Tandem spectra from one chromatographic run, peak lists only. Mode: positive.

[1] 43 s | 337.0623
62.9823   20 / 132.0034   101 / 138.0528   47 / 146.0190   36 / 160.0346   18 / 164.0297   24 / 175.0458   65 / 178.0088   27 / 203.0770   98 / 204.0247   220 / 217.0565   52 / 221.0873   43 / 233.0514   46 / 235.0668   14 / 247.0673   53 / 261.0464   28 / 265.0656   15 / 273.0051   14 / 279.0569   115 / 301.0056   15 / 317.0564   32 / 337.0624   999

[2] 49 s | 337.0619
62.9822   13 / 132.0032   86 / 138.0528   39 / 146.0194   26 / 158.9964   21 / 164.0298   26 / 175.0459   48 / 178.0087   32 / 203.0772   67 / 204.0247   168 / 217.0569   42 / 221.0883   24 / 233.0516   37 / 247.0669   58 / 261.0451   16 / 273.0053   13 / 279.0567   111 / 289.0614   20 / 301.0029   21 / 317.0580   51 / 319.0141   14 / 337.0625   999

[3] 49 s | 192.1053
56.9654   16 / 73.0289   28 / 86.9932   14 / 88.0393   11 / 98.9753   18 / 100.0245   24 / 101.0076   12 / 110.0083   20 / 114.0916   999 / 116.9861   14 / 119.0181   80 / 119.0493   218 / 127.9902   12 / 128.0192   356 / 137.0285   107 / 140.0330   23 / 146.0293   55 / 146.0450   23 / 151.0364   16 / 170.0134   13 / 174.9528   13 / 192.1015   125

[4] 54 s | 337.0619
62.9822   20 / 132.0035   77 / 138.0530   54 / 146.0190   32 / 158.9970   39 / 160.0345   30 / 164.0303   25 / 175.0453   34 / 178.0083   26 / 203.0767   106 / 204.0247   215 / 217.0568   59 / 221.0877   36 / 233.0519   33 / 247.0678   53 / 261.0462   19 / 265.0644   28 / 273.0064   23 / 279.0575   111 / 289.0610   33 / 317.0565   65 / 337.0624   999

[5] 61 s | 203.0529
50.9276   24 / 84.9598   93 / 97.1015   29 / 98.0616   24 / 107.0854   38 / 121.9232   25 / 157.1016   50 / 159.0814   39 / 161.0602   33 / 161.0963   54 / 161.9700   40 / 175.1118   45 / 179.9912   84 / 203.0529   999

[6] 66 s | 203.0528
55.9804   25 / 56.9585   24 / 70.9243   28 / 97.0649   39 / 125.0970   34 / 157.0657   32 / 157.1017   74 / 161.0962   38 / 161.9445   33 / 175.1114   56 / 179.9907   57 / 203.0529   999

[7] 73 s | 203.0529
68.9930   42 / 97.0651   58 / 107.0849   41 / 125.0595   39 / 134.0118   41 / 157.1019   76 / 159.1169   62 / 161.0956   73 / 162.0076   50 / 179.9912   59 / 185.0607   47 / 185.0967   96 / 203.0531   999

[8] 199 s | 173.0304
81.0701   11 / 90.9032   10 / 95.0854   11 / 97.0077   19 / 99.0034   83 / 104.0087   22 / 109.1013   27 / 113.0600   17 / 113.9635   11 / 122.0194   504 / 127.0757   17 / 131.9298   14 / 132.0038   323 / 148.9771   13 / 149.9405   33 / 150.0144   999 / 173.0305   14

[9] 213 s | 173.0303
67.0547   11 / 95.0855   11 / 97.0076   19 / 99.0034   91 / 104.0085   22 / 109.1012   22 / 122.0194   537 / 127.0752   14 / 131.9297   10 / 132.0037   322 / 145.1006   10 / 149.9405   20 / 150.0144   999

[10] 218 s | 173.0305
67.0547   10 / 80.9931   14 / 85.0651   11 / 95.0857   13 / 97.0078   17 / 99.0034   94 / 104.0088   14 / 109.1016   26 / 113.9640   12 / 122.0194   569 / 127.0755   11 / 131.9299   12 / 132.0038   333 / 149.9407   25 / 150.0144   999 / 173.0301   13

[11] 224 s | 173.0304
95.0855   12 / 97.0078   15 / 99.0034   91 / 104.0086   18 / 109.1013   28 / 113.0598   13 / 122.0194   522 / 127.0757   10 / 132.0038   316 / 149.9412   22 / 150.0144   999 / 155.0701   12 / 173.0300   15

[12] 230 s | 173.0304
67.0546   14 / 95.0855   13 / 97.0077   16 / 99.0034   83 / 104.0087   26 / 109.1014   34 / 122.0194   503 / 127.0755   12 / 132.0038   345 / 149.9406   14 / 150.0144   999 / 173.0303   18

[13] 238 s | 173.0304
95.0858   11 / 97.0078   14 / 99.0034   95 / 104.0087   21 / 109.1016   24 / 122.0194   531 / 132.0038   338 / 149.9404   13 / 150.0144   999 / 173.0305   14

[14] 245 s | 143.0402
56.9654   86 / 60.9582   11 / 61.0078   12 / 70.0130   218 / 79.0182   999 / 85.0651   14 / 88.0233   561 / 97.0078   17 / 97.0287   21 / 97.0649   16 / 97.1015   11 / 102.0133   20 / 120.0238   127 / 125.0600   11

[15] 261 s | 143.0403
56.9653   115 / 61.0076   14 / 70.0129   215 / 79.0181   999 / 88.0233   530 / 97.0078   13 / 97.0286   20 / 97.0650   10 / 102.0132   14 / 120.0237   85

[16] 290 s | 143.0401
56.9653   92 / 61.0076   15 / 70.0129   216 / 79.0181   999 / 88.0233   518 / 97.0077   19 / 97.0286   25 / 102.0132   19 / 120.0238   108

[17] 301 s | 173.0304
80.9931   11 / 97.0077   16 / 99.0035   89 / 104.0086   21 / 109.1015   12 / 122.0194   520 / 132.0038   350 / 148.9774   10 / 149.9403   11 / 150.0145   999 / 173.0302   26

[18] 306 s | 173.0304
97.0077   15 / 99.0034   89 / 104.0089   25 / 122.0194   517 / 132.0038   325 / 150.0144   999 / 173.0304   27

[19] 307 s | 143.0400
56.9653   88 / 61.0076   15 / 70.0129   230 / 79.0181   999 / 88.0233   500 / 97.0077   11 / 97.0286   19 / 102.0130   10 / 120.0237   72

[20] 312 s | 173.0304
80.9931   14 / 97.0077   18 / 99.0034   92 / 104.0088   23 / 109.1014   11 / 122.0194   534 / 132.0038   354 / 150.0144   999 / 173.0308   25

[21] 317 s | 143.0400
56.9653   106 / 61.0077   16 / 70.0129   246 / 79.0181   999 / 88.0233   471 / 97.0286   15 / 120.0237   57

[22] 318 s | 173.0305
97.0077   18 / 99.0033   82 / 104.0087   22 / 122.0194   533 / 132.0037   357 / 150.0144   999 / 173.0304   26

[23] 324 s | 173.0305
97.0079   16 / 99.0033   90 / 104.0083   20 / 122.0194   523 / 132.0038   349 / 145.0355   10 / 150.0144   999 / 173.0310   29

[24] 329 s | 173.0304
80.9932   12 / 97.0078   18 / 99.0034   88 / 104.0091   16 / 122.0194   514 / 132.0038   322 / 145.0355   11 / 149.9403   13 / 150.0144   999 / 173.0299   26

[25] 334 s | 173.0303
80.9930   11 / 97.0078   20 / 99.0034   84 / 104.0088   18 / 122.0194   526 / 132.0038   323 / 149.9408   11 / 150.0144   999 / 173.0302   26

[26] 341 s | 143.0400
56.9653   92 / 61.0077   19 / 70.0129   241 / 79.0181   999 / 88.0233   475 / 97.0286   15 / 120.0237   51

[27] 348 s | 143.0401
56.9654   112 / 61.0077   13 / 70.0130   235 / 79.0182   999 / 88.0233   478 / 97.0286   15 / 102.0132   10 / 120.0238   53

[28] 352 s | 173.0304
80.9932   13 / 97.0079   17 / 99.0034   102 / 104.0084   17 / 122.0194   541 / 132.0037   322 / 145.0355   12 / 150.0143   999 / 173.0301   30

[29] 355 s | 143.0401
56.9654   107 / 61.0076   14 / 70.0130   230 / 79.0182   999 / 88.0233   468 / 97.0287   17 / 120.0238   49

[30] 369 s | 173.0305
80.9932   11 / 97.0078   16 / 99.0034   93 / 104.0087   24 / 122.0194   566 / 132.0038   363 / 145.0356   13 / 150.0144   999 / 173.0307   31

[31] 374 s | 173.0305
97.0079   19 / 99.0034   85 / 104.0086   18 / 109.1011   12 / 122.0194   530 / 132.0037   340 / 145.0356   13 / 150.0144   999 / 173.0303   30

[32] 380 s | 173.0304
97.0078   19 / 99.0034   90 / 104.0086   19 / 122.0194   510 / 132.0038   342 / 145.0355   13 / 150.0144   999 / 173.0303   31

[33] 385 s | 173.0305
80.9930   10 / 97.0077   14 / 99.0034   89 / 104.0083   23 / 122.0193   542 / 132.0037   345 / 145.0354   11 / 150.0143   999 / 173.0308   25

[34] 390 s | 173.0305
97.0077   18 / 99.0035   88 / 104.0086   20 / 122.0194   500 / 132.0038   346 / 145.0355   15 / 150.0144   999 / 173.0303   32

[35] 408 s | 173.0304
97.0078   18 / 99.0034   88 / 104.0085   17 / 109.1016   10 / 122.0194   528 / 132.0038   340 / 145.0354   11 / 150.0144   999 / 173.0304   32

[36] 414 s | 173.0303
97.0078   17 / 99.0034   93 / 104.0086   22 / 122.0194   525 / 132.0038   331 / 145.0359   19 / 150.0144   999 / 173.0306   33

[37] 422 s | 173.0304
97.0081   17 / 99.0034   95 / 104.0088   23 / 122.0194   527 / 132.0038   326 / 145.0354   15 / 150.0144   999 / 173.0304   38

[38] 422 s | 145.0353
60.9582   13 / 72.0094   21 / 78.9972   17 / 81.0145   151 / 90.0197   102 / 97.0077   52 / 100.1123   15 / 104.0088   40 / 121.9663   57 / 122.0194   999 / 145.0356   46

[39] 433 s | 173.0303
80.9930   10 / 97.0079   15 / 99.0034   83 / 104.0088   24 / 122.0194   489 / 132.0038   347 / 145.0354   14 / 149.9798   15 / 150.0144   999 / 173.0304   38

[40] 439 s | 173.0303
97.0076   19 / 99.0034   88 / 104.0088   18 / 122.0194   595 / 132.0037   382 / 145.0354   17 / 148.9769   10 / 150.0144   999 / 173.0305   40

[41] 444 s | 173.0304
80.9931   11 / 97.0078   18 / 99.0034   92 / 104.0085   26 / 122.0194   535 / 132.0038   356 / 145.0355   16 / 150.0144   999 / 173.0303   39

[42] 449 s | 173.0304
97.0078   21 / 99.0035   90 / 104.0087   18 / 122.0194   520 / 132.0038   350 / 145.0354   12 / 150.0145   999 / 173.0305   36

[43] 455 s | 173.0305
97.0077   14 / 99.0034   80 / 104.0085   24 / 122.0194   539 / 132.0038   327 / 145.0357   13 / 148.9773   10 / 150.0144   999 / 173.0306   37

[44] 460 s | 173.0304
80.9931   13 / 97.0079   17 / 99.0035   84 / 104.0086   22 / 122.0194   556 / 132.0038   328 / 145.0356   16 / 150.0144   999 / 173.0302   38

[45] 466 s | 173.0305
97.0081   16 / 99.0034   84 / 104.0087   19 / 122.0194   538 / 132.0038   351 / 145.0354   14 / 150.0144   999 / 173.0302   34

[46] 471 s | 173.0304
97.0078   12 / 99.0035   95 / 104.0087   21 / 122.0195   540 / 132.0038   351 / 145.0356   15 / 150.0145   999 / 173.0307   35

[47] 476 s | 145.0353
60.9582   22 / 62.9295   15 / 72.0095   27 / 78.9976   17 / 81.0146   185 / 90.0198   128 / 97.0078   49 / 100.1122   20 / 103.9556   20 / 104.0088   48 / 121.9663   96 / 122.0194   999 / 145.0355   49

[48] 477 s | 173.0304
97.0079   22 / 99.0034   87 / 104.0089   22 / 122.0194   548 / 132.0038   353 / 145.0356   20 / 150.0144   999 / 173.0305   42

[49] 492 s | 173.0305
97.0079   14 / 99.0034   86 / 104.0087   19 / 122.0194   531 / 132.0038   334 / 145.0354   23 / 150.0145   999 / 173.0306   38

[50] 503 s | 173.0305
97.0080   22 / 99.0034   89 / 104.0083   20 / 122.0194   551 / 132.0038   353 / 145.0356   19 / 150.0144   999 / 173.0306   41

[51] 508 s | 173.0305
97.0078   22 / 99.0034   87 / 104.0087   23 / 122.0194   543 / 132.0038   351 / 145.0357   16 / 150.0144   999 / 173.0307   45

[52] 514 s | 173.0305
97.0078   21 / 99.0034   92 / 104.0088   22 / 122.0194   531 / 130.9666   10 / 132.0038   351 / 145.0353   24 / 150.0145   999 / 173.0306   40

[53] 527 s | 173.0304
97.0079   18 / 99.0034   80 / 104.0090   19 / 122.0194   539 / 132.0038   334 / 145.0355   18 / 150.0144   999 / 173.0303   52

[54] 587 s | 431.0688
73.0472   318 / 91.0576   999 / 109.1010   31 / 114.0732   72 / 169.0268   68 / 309.8781   31 / 344.9772   559 / 415.0383   163

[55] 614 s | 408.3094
81.0188   999 / 87.9451   60 / 94.0264   328 / 108.0426   72 / 113.0084   60 / 136.0742   114 / 150.0894   125 / 164.1053   109 / 169.0268   60 / 178.1212   189 / 192.1375   158 / 206.1527   145 / 220.1658   64 / 221.1754   294 / 236.1632   182 / 248.1638   90 / 250.1782   947 / 266.1730   263

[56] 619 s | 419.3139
163.0751   105 / 213.9423   45 / 378.3063   231 / 417.1378   48 / 419.3121   999

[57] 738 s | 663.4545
57.0705   178 / 214.1436   51 / 327.0773   351 / 383.1405   637 / 383.1862   84 / 439.2039   790 / 495.2665   999 / 551.3293   578 / 607.3920   236

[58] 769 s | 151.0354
68.9430   14 / 68.9938   15 / 77.9990   105 / 82.0140   30 / 87.0042   999 / 89.0080   19 / 90.9479   11 / 96.0094   133 / 98.0137   222 / 99.0137   55 / 100.0244   146 / 105.0035   65 / 110.0088   45 / 110.0202   145 / 112.9669   124 / 113.9639   573 / 118.0351   32 / 128.0194   341 / 130.9775   26 / 131.9744   198 / 146.0302   34 / 151.0351   29

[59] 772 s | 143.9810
56.9653   153 / 58.9613   10 / 61.0076   14 / 70.0129   230 / 71.0109   16 / 79.0182   999 / 80.0161   77 / 82.0225   17 / 88.0233   514 / 89.0213   42 / 91.0280   107 / 97.0286   21 / 100.0334   58 / 102.0342   13 / 120.9651   66

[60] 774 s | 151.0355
68.9431   18 / 68.9826   19 / 72.9375   12 / 77.9989   107 / 82.0140   34 / 87.0042   999 / 96.0094   121 / 98.0137   103 / 99.0136   46 / 100.0244   188 / 105.0034   84 / 110.0090   66 / 110.0202   110 / 112.9668   54 / 113.9638   562 / 118.0351   36 / 128.0194   458 / 130.9776   11 / 131.9744   201 / 146.0301   48 / 151.0359   29

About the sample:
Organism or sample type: Mus musculus
Mass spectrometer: Q Exactive
Study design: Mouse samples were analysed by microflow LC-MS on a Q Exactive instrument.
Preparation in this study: Microflow LC on a Q Exactive.
Method: microflow LC, Q Exactive
Study: 07192021 samples QE data
